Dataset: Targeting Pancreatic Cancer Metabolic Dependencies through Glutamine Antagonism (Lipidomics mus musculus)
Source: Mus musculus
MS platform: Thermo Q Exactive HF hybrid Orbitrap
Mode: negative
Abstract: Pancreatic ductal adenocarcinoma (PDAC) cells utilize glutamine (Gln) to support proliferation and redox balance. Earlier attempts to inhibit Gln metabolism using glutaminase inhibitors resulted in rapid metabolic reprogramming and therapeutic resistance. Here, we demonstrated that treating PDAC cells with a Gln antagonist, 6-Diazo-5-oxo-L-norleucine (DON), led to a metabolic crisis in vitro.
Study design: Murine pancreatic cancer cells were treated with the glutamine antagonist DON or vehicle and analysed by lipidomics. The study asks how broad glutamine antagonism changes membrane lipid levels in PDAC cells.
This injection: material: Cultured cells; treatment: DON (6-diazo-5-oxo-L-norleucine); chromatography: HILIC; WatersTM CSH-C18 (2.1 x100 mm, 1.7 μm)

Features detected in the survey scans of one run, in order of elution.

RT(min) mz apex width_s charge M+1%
4.99 486.3552 2.2e4 5 1 29
4.99 469.3648 1.2e4 8 1 33
5.01 463.3646 7.4e3 5 - -
5.10 553.8755 2.1e4 5 1 13
5.10 443.3381 1.1e4 8 1 24
5.10 539.8598 8.7e3 8 - -
5.21 417.3226 1.6e4 8 1 29
5.23 435.3270 1.0e4 7 - -
5.29 443.3382 7.0e3 8 1 25
5.32 407.2958 6.4e3 7 1 35
5.38 765.4726 8.9e3 7 - -
5.40 947.5076 6.4e3 9 1 81
5.45 469.3536 8.2e3 6 - -
5.50 492.3464 2.2e4 8 1 28
5.52 407.2957 1.5e4 8 1 42
5.54 727.2678 1.4e4 7 1 36
5.56 365.2674 6.4e4 8 1 21
5.56 351.2519 3.4e4 12 1 18
5.56 368.2419 3.0e4 12 1 13
5.56 433.2549 1.8e4 9 1 26
5.56 447.2707 1.7e4 8 1 21
5.56 515.2581 1.0e4 16 1 15
5.56 615.5398 7.6e3 9 1 44
5.56 423.2263 6.8e3 8 - -
5.58 529.2739 7.2e3 8 1 33
5.61 873.4916 8.1e3 7 1 62
5.61 691.4568 6.4e3 5 - -
5.65 553.8755 1.8e4 17 1 18
5.67 423.3273 2.9e4 7 1 37
5.67 387.0266 1.4e4 5 - -
5.67 364.9513 1.1e4 83 - -
5.67 469.0293 8.5e3 7 - -
5.67 463.0126 7.9e3 7 - -
5.67 457.9885 7.2e3 202 - -
5.67 537.0170 6.4e3 5 - -
5.67 459.3274 6.3e3 7 - -
5.69 539.8599 7.2e3 26 - -
5.71 841.5044 1.6e4 7 1 50
5.74 463.3646 1.0e4 6 - -
5.74 417.3589 6.0e3 6 - -
